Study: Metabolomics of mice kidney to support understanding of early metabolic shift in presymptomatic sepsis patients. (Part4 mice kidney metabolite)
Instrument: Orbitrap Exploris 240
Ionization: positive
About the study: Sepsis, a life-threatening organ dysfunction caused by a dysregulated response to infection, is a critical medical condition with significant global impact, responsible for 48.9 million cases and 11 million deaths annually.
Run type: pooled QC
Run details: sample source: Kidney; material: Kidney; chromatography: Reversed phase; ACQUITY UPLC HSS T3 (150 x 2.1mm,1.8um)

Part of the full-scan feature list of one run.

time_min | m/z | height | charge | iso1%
6.95 | 613.542 | 3.3e5 | - | -
6.95 | 702.899 | 3.1e5 | - | -
6.95 | 723.408 | 3.1e5 | - | -
6.95 | 735.161 | 2.8e5 | - | -
6.95 | 530.257 | 2.7e5 | - | -
6.95 | 626.346 | 2.5e5 | - | -
6.97 | 301.152 | 1.2e6 | - | -
6.97 | 451.255 | 8.0e5 | - | -
6.97 | 544.346 | 7.7e5 | - | -
6.97 | 473.237 | 5.7e5 | - | -
6.97 | 728.780 | 5.1e5 | 3 | 90
6.97 | 626.596 | 3.1e5 | - | -
6.97 | 394.234 | 3.1e5 | - | -
6.97 | 933.580 | 2.9e5 | - | -
6.97 | 115.075 | 2.4e5 | - | -
6.98 | 459.222 | 1.1e6 | - | -
6.98 | 794.378 | 9.5e5 | 2 | 94
6.98 | 437.242 | 9.1e5 | - | -
6.98 | 719.427 | 7.7e5 | 2 | 84
6.98 | 401.262 | 7.2e5 | - | -
6.98 | 738.711 | 2.9e5 | - | -
6.98 | 589.983 | 2.8e5 | 3 | 124
6.98 | 408.250 | 2.7e5 | - | -
6.99 | 902.020 | 1.3e6 | - | -
6.99 | 763.633 | 9.3e5 | - | -
6.99 | 311.142 | 8.4e5 | - | -
6.99 | 569.378 | 6.1e5 | - | -
6.99 | 933.466 | 3.5e5 | - | -
6.99 | 346.234 | 3.3e5 | - | -
6.99 | 886.252 | 3.3e5 | - | -
6.99 | 611.139 | 2.8e5 | - | -
6.99 | 735.413 | 2.7e5 | - | -
6.99 | 938.480 | 2.4e5 | - | -
6.99 | 700.376 | 2.4e5 | - | -
7.00 | 763.326 | 1.9e6 | - | -
7.00 | 763.249 | 1.8e6 | - | -
7.00 | 826.853 | 1.7e6 | - | -
7.00 | 763.172 | 1.6e6 | - | -
7.00 | 826.769 | 1.5e6 | 3 | 91
7.00 | 763.480 | 1.5e6 | - | -
7.00 | 763.556 | 1.4e6 | - | -
7.00 | 826.687 | 1.4e6 | 3 | 104
7.00 | 320.207 | 1.2e6 | - | -
7.00 | 901.928 | 1.1e6 | - | -
7.00 | 902.110 | 1.0e6 | - | -
7.00 | 901.838 | 9.9e5 | - | -
7.00 | 827.185 | 9.8e5 | - | -
7.00 | 902.200 | 9.4e5 | - | -
7.00 | 708.946 | 9.2e5 | - | -
7.00 | 213.160 | 9.1e5 | - | -
7.00 | 901.748 | 8.4e5 | - | -
7.00 | 76.039 | 8.3e5 | - | -
7.00 | 174.112 | 7.8e5 | - | -
7.00 | 196.094 | 7.8e5 | - | -
7.00 | 827.268 | 7.4e5 | - | -
7.00 | 708.874 | 6.3e5 | - | -
7.00 | 709.089 | 5.8e5 | - | -
7.00 | 519.600 | 5.3e5 | - | -
7.00 | 736.732 | 4.6e5 | - | -
7.00 | 763.673 | 4.6e5 | - | -
7.00 | 763.712 | 4.6e5 | - | -
7.00 | 557.283 | 3.6e5 | 2 | 70
7.00 | 141.091 | 3.5e5 | - | -
7.00 | 902.384 | 3.3e5 | - | -
7.00 | 828.684 | 3.2e5 | - | -
7.00 | 828.513 | 2.7e5 | 3 | 89
7.00 | 686.370 | 2.4e5 | - | -
7.00 | 132.102 | 2.4e5 | - | -
7.01 | 709.018 | 9.8e5 | - | -
7.01 | 113.060 | 9.5e5 | - | -
7.01 | 352.166 | 9.4e5 | - | -
7.01 | 423.275 | 7.3e5 | - | -
7.01 | 299.110 | 7.1e5 | - | -
7.01 | 708.804 | 6.3e5 | - | -
7.01 | 760.824 | 6.0e5 | - | -
7.01 | 902.292 | 5.4e5 | - | -
7.01 | 324.190 | 5.3e5 | - | -
7.01 | 583.649 | 5.3e5 | - | -
7.01 | 760.622 | 4.8e5 | - | -
7.01 | 589.325 | 4.2e5 | - | -
7.01 | 522.960 | 4.0e5 | - | -
7.01 | 724.545 | 3.2e5 | - | -
7.01 | 902.476 | 2.6e5 | - | -
7.02 | 627.150 | 2.0e6 | - | -
7.02 | 627.350 | 1.9e6 | - | -
7.02 | 783.435 | 1.7e6 | 1 | 43
7.02 | 413.183 | 1.3e6 | - | -
7.02 | 390.740 | 1.2e6 | - | -
7.02 | 626.949 | 1.2e6 | - | -
7.02 | 391.201 | 1.1e6 | - | -
7.02 | 627.551 | 1.1e6 | - | -
7.02 | 772.383 | 8.4e5 | 2 | 90
7.02 | 227.212 | 6.7e5 | - | -
7.02 | 627.751 | 6.6e5 | - | -
7.02 | 522.792 | 5.6e5 | - | -
7.02 | 727.751 | 4.0e5 | 3 | 111
7.02 | 317.125 | 3.5e5 | - | -
7.02 | 523.127 | 2.4e5 | - | -
7.03 | 823.937 | 1.5e6 | - | -
7.03 | 736.865 | 1.2e6 | 2 | 84
7.03 | 364.223 | 1.1e6 | - | -
7.03 | 824.187 | 1.1e6 | - | -
7.03 | 824.437 | 6.5e5 | - | -
7.03 | 823.686 | 6.4e5 | - | -
7.03 | 747.421 | 5.6e5 | - | -
7.03 | 659.351 | 5.4e5 | - | -
7.03 | 386.205 | 4.5e5 | - | -
7.03 | 762.414 | 4.4e5 | 3 | 148
7.03 | 747.622 | 4.1e5 | - | -
7.03 | 789.181 | 3.2e5 | - | -
7.03 | 212.176 | 2.6e5 | - | -
7.03 | 786.091 | 2.3e5 | 3 | 107
7.04 | 629.953 | 2.0e6 | - | -
7.04 | 630.153 | 1.9e6 | - | -
7.04 | 299.140 | 1.4e6 | - | -
7.04 | 630.354 | 1.3e6 | - | -
7.04 | 786.939 | 1.3e6 | 1 | 55
7.04 | 629.752 | 1.2e6 | 1 | 23
7.04 | 187.090 | 8.6e5 | - | -
7.04 | 445.287 | 7.5e5 | - | -
7.04 | 662.823 | 6.4e5 | 2 | 72
7.04 | 630.554 | 6.0e5 | - | -
7.04 | 525.295 | 5.3e5 | - | -
7.04 | 525.128 | 5.1e5 | - | -
7.04 | 665.694 | 3.9e5 | 3 | 85
7.04 | 441.308 | 3.3e5 | - | -
7.04 | 932.531 | 3.3e5 | - | -
7.04 | 797.415 | 3.3e5 | - | -
7.04 | 636.342 | 3.2e5 | - | -
7.04 | 447.264 | 2.8e5 | - | -
7.04 | 398.208 | 2.5e5 | - | -
7.04 | 635.841 | 2.4e5 | - | -
7.05 | 967.518 | 1.3e6 | - | -
7.05 | 967.267 | 1.2e6 | 2 | 99
7.05 | 774.216 | 1.1e6 | - | -
7.05 | 774.016 | 9.0e5 | - | -
7.05 | 774.416 | 7.3e5 | - | -
7.05 | 111.117 | 6.5e5 | - | -
7.05 | 968.018 | 6.2e5 | - | -
7.05 | 967.017 | 5.7e5 | - | -
7.05 | 800.399 | 5.5e5 | - | -
7.05 | 69.070 | 4.5e5 | - | -
7.05 | 774.616 | 3.8e5 | - | -
7.05 | 213.110 | 2.9e5 | - | -
7.05 | 512.345 | 2.5e5 | - | -
7.05 | 169.120 | 2.3e5 | - | -
7.07 | 467.302 | 7.5e5 | - | -
7.07 | 697.414 | 4.3e5 | - | -
7.07 | 673.232 | 3.8e5 | - | -
7.07 | 682.880 | 3.2e5 | - | -
7.07 | 378.239 | 2.9e5 | - | -
7.07 | 486.272 | 2.3e5 | - | -
7.08 | 721.568 | 1.3e6 | - | -
7.08 | 588.322 | 1.2e6 | 3 | 107
7.08 | 721.066 | 1.2e6 | 3 | 119
7.08 | 865.479 | 1.2e6 | - | -
7.08 | 602.623 | 8.7e5 | 3 | 79
7.08 | 819.655 | 8.5e5 | - | -
7.08 | 819.455 | 7.9e5 | - | -
7.08 | 903.431 | 7.4e5 | 2 | 117
7.08 | 676.881 | 6.8e5 | 2 | 47
7.08 | 819.857 | 6.7e5 | - | -
7.08 | 820.056 | 5.5e5 | - | -
7.08 | 683.047 | 5.2e5 | 3 | 150
7.08 | 677.131 | 4.9e5 | - | -
7.08 | 683.548 | 4.9e5 | - | -
7.08 | 325.222 | 4.1e5 | - | -
7.08 | 730.385 | 2.4e5 | - | -
7.09 | 865.278 | 1.8e6 | - | -
7.09 | 443.323 | 1.6e6 | - | -
7.09 | 845.965 | 1.4e6 | - | -
7.09 | 769.335 | 1.3e6 | - | -
7.09 | 769.152 | 1.3e6 | - | -
7.09 | 865.077 | 1.1e6 | - | -
7.09 | 506.830 | 9.7e5 | - | -
7.09 | 489.315 | 9.6e5 | 2 | 47
7.09 | 376.225 | 9.3e5 | - | -
7.09 | 769.427 | 8.3e5 | - | -
7.09 | 768.970 | 8.0e5 | - | -
7.09 | 865.879 | 7.8e5 | - | -
7.09 | 845.766 | 7.6e5 | 2 | 123
7.09 | 865.679 | 6.7e5 | - | -
7.09 | 756.423 | 6.6e5 | - | -
7.09 | 940.072 | 5.4e5 | - | -
7.09 | 864.877 | 4.9e5 | - | -
7.09 | 769.608 | 4.6e5 | - | -
7.09 | 939.961 | 4.5e5 | - | -
7.09 | 819.253 | 4.2e5 | - | -
7.09 | 664.331 | 4.1e5 | - | -
7.09 | 953.260 | 4.0e5 | - | -
7.09 | 705.140 | 4.0e5 | - | -
7.09 | 856.452 | 4.0e5 | - | -
7.09 | 882.481 | 3.8e5 | - | -
7.09 | 870.465 | 3.7e5 | - | -
7.09 | 847.466 | 3.7e5 | - | -
7.09 | 953.011 | 3.6e5 | - | -
7.09 | 694.638 | 3.6e5 | - | -
7.09 | 723.399 | 3.5e5 | - | -
7.09 | 894.068 | 3.4e5 | - | -
7.09 | 789.649 | 3.3e5 | - | -
